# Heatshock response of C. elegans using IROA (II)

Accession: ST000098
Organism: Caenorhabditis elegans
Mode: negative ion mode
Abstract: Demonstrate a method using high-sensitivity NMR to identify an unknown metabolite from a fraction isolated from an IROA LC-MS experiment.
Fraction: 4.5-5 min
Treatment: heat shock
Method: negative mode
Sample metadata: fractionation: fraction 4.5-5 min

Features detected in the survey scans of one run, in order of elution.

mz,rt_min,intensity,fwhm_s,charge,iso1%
163.003,2.83,2.3e4,14,-,-
142.975,2.83,2.1e4,18,-,-
237.930,2.83,2.0e4,6,-,-
320.885,2.85,4.8e5,75,1,8
372.900,2.85,3.1e5,73,-,-
394.889,2.85,2.4e5,73,1,10
198.922,2.85,8.7e4,73,-,-
174.934,2.85,5.8e4,12,-,-
339.883,2.85,4.9e4,70,-,-
436.877,2.85,4.4e4,71,-,-
308.863,2.85,4.3e4,20,-,-
297.900,2.85,3.8e4,50,-,-
140.035,2.85,3.6e4,17,-,-
241.891,2.85,3.5e4,71,-,-
110.943,2.85,3.5e4,72,-,-
362.940,2.85,3.1e4,12,-,-
433.871,2.85,3.1e4,70,-,-
139.937,2.85,3.0e4,71,-,-
378.844,2.85,2.6e4,18,-,-
232.932,2.85,2.6e4,6,-,-
159.982,2.85,2.5e4,17,-,-
213.903,2.85,2.1e4,11,-,-
163.928,2.85,2.1e4,12,-,-
112.982,2.87,1.1e5,37,-,-
174.948,2.87,9.9e4,20,-,-
154.932,2.87,9.1e4,75,-,-
362.873,2.87,9.1e4,24,-,-
336.858,2.87,7.3e4,20,-,-
324.907,2.87,4.4e4,23,-,-
136.932,2.87,4.0e4,72,-,-
356.923,2.87,3.6e4,52,-,-
413.888,2.87,3.5e4,67,-,-
148.942,2.87,2.8e4,70,-,-
384.861,2.87,2.8e4,18,-,-
317.950,2.87,2.8e4,19,-,-
384.883,2.87,2.5e4,18,-,-
312.934,2.87,2.2e4,8,-,-
188.933,2.89,2.7e5,124,-,-
388.872,2.89,1.9e5,73,-,-
231.098,2.89,1.9e5,6,-,-
144.943,2.89,1.9e5,124,-,-
240.128,2.89,1.2e5,6,-,-
112.982,2.89,9.6e4,8,-,-
239.124,2.89,9.6e4,5,-,-
232.101,2.89,7.3e4,6,-,-
122.047,2.89,6.9e4,5,-,-
256.920,2.89,5.4e4,25,-,-
174.983,2.89,5.2e4,6,-,-
174.864,2.89,4.2e4,45,-,-
450.843,2.89,4.1e4,67,-,-
202.918,2.89,3.8e4,72,-,-
192.889,2.89,2.4e4,19,-,-
144.047,2.89,2.3e4,21,-,-
172.867,2.91,2.5e5,73,-,-
121.044,2.91,9.9e4,8,-,-
253.080,2.91,5.0e4,5,-,-
498.847,2.91,3.8e4,70,-,-
103.004,2.91,2.2e4,9,-,-
112.999,2.93,1.3e5,22,-,-
168.836,2.93,8.6e4,38,-,-
277.085,2.93,3.6e4,5,-,-
110.025,2.93,2.1e4,15,-,-
231.894,2.95,2.7e4,15,-,-
220.957,2.97,6.1e5,6,-,-
203.981,2.97,6.1e5,6,-,-
258.030,2.97,6.1e5,6,-,-
283.022,2.97,5.3e5,6,1,28
99.009,2.97,5.1e5,6,-,-
259.034,2.97,5.0e5,6,-,-
103.022,2.97,4.7e5,6,-,-
187.013,2.97,4.5e5,6,-,-
75.036,2.97,4.1e5,6,-,-
180.989,2.97,3.7e5,6,-,-
201.974,2.97,3.6e5,7,-,-
219.953,2.97,3.4e5,6,-,-
298.987,2.97,3.3e5,6,1,32
279.009,2.97,2.9e5,6,-,-
271.968,2.97,2.8e5,7,-,-
274.975,2.97,2.8e5,8,1,27
282.019,2.97,2.7e5,5,-,-
246.976,2.97,2.7e5,6,1,22
305.004,2.97,2.7e5,6,-,-
323.011,2.97,2.5e5,5,-,-
102.019,2.97,2.3e5,6,-,-
202.978,2.97,2.1e5,7,-,-
297.984,2.97,2.0e5,3,-,-
174.977,2.97,1.9e5,8,-,-
284.930,2.97,1.8e5,8,-,-
294.973,2.97,1.8e5,5,-,-
314.959,2.97,1.7e5,3,-,-
286.032,2.97,1.7e5,5,-,-
340.959,2.97,1.6e5,8,-,-
288.944,2.97,1.5e5,7,-,-
100.013,2.97,1.5e5,6,-,-
301.996,2.97,1.4e5,5,-,-
304.001,2.97,1.4e5,5,-,-
318.997,2.97,1.3e5,5,-,-
201.996,2.97,1.3e5,5,-,-
292.978,2.97,1.3e5,5,-,-
236.977,2.97,1.2e5,6,-,-
287.941,2.97,1.1e5,7,-,-
178.990,2.97,1.1e5,6,-,-
352.918,2.97,1.1e5,9,-,-
308.014,2.97,1.0e5,5,-,-
249.986,2.97,1.0e5,6,-,-
181.993,2.97,9.7e4,5,-,-
224.951,2.97,9.3e4,6,-,-
177.987,2.97,9.1e4,7,-,-
235.941,2.97,8.0e4,7,-,-
198.952,2.97,7.7e4,5,-,-
262.944,2.97,7.1e4,7,-,-
342.962,2.97,6.7e4,7,-,-
239.955,2.97,6.2e4,6,-,-
228.964,2.97,5.8e4,7,-,-
398.916,2.97,5.5e4,7,-,-
408.946,2.97,5.5e4,7,-,-
333.940,2.97,4.9e4,6,-,-
190.942,2.97,4.8e4,6,-,-
191.107,2.97,4.0e4,86,-,-
215.128,2.97,2.0e4,16,-,-
186.009,2.99,6.4e5,6,-,-
209.998,2.99,6.2e5,7,-,-
272.972,2.99,4.9e5,7,-,-
219.077,2.99,3.7e5,6,-,-
230.113,2.99,3.1e5,6,-,-
278.988,2.99,2.5e5,8,-,-
74.033,2.99,2.5e5,6,-,-
220.080,2.99,2.4e5,6,1,20
250.990,2.99,2.3e5,6,-,-
287.036,2.99,2.2e5,6,-,-
122.033,2.99,2.0e5,6,-,-
336.946,2.99,1.9e5,8,1,27
261.941,2.99,1.8e5,7,-,-
183.999,2.99,1.8e5,6,-,-
300.991,2.99,1.8e5,5,-,-
229.110,2.99,1.7e5,6,-,-
303.000,2.99,1.4e5,5,-,-
265.954,2.99,1.4e5,7,-,-
277.985,2.99,1.4e5,8,-,-
172.954,2.99,1.3e5,6,-,-
139.001,2.99,1.2e5,7,-,-
339.955,2.99,1.1e5,7,-,-
240.991,2.99,1.0e5,6,-,-
346.901,2.99,1.0e5,7,-,-
143.014,2.99,9.5e4,7,-,-
176.967,2.99,9.5e4,6,-,-
252.994,2.99,9.2e4,6,-,-
101.016,2.99,8.7e4,5,-,-
330.929,2.99,8.3e4,6,-,-
334.942,2.99,7.7e4,6,-,-
362.961,2.99,7.4e4,5,-,-
356.931,2.99,7.2e4,6,-,-
142.011,2.99,6.5e4,6,-,-
285.934,2.99,6.3e4,7,-,-
329.928,2.99,6.2e4,6,-,-
182.996,2.99,6.1e4,6,-,-
252.981,2.99,6.0e4,5,-,-
233.946,2.99,6.0e4,7,-,-
176.974,2.99,5.8e4,6,-,-
183.007,2.99,5.7e4,6,-,-
175.981,2.99,5.2e4,6,-,-
237.959,2.99,5.1e4,5,-,-
196.960,2.99,5.1e4,11,-,-
298.101,2.99,5.0e4,5,-,-
218.961,2.99,4.6e4,6,-,-
239.987,2.99,4.6e4,5,-,-
214.948,2.99,4.2e4,6,-,-
402.929,2.99,4.0e4,7,-,-
418.902,2.99,3.6e4,7,-,-
407.943,2.99,3.2e4,6,-,-
404.933,3.01,6.4e4,9,-,-
346.975,3.01,6.1e4,7,-,-
287.064,3.01,5.4e4,5,-,-
306.925,3.01,2.8e4,92,-,-
170.870,3.04,3.4e5,39,-,-
136.909,3.04,3.4e5,39,-,-
182.896,3.04,1.8e5,39,-,-
197.889,3.04,4.0e4,36,-,-
178.904,3.04,3.8e4,37,-,-
264.881,3.04,3.6e4,39,-,-
161.925,3.04,2.7e4,40,-,-
180.899,3.06,5.2e5,38,-,-
191.932,3.06,1.2e5,122,-,-
176.952,3.06,1.0e5,144,-,-
192.932,3.06,5.9e4,122,-,-
368.888,3.06,4.7e4,35,-,-
248.886,3.06,4.6e4,37,-,-
199.898,3.06,4.1e4,38,-,-
258.932,3.06,3.4e4,116,-,-
97.012,3.06,3.3e4,43,-,-
208.934,3.06,3.2e4,39,-,-
334.910,3.06,3.0e4,34,-,-
427.857,3.06,2.9e4,34,-,-
373.904,3.06,2.9e4,37,-,-
413.888,3.06,2.8e4,34,-,-
91.031,3.06,2.6e4,20,-,-
226.903,3.06,2.5e4,33,-,-
154.928,3.06,2.5e4,39,-,-
215.868,3.06,2.4e4,11,-,-
144.923,3.06,2.3e4,27,-,-
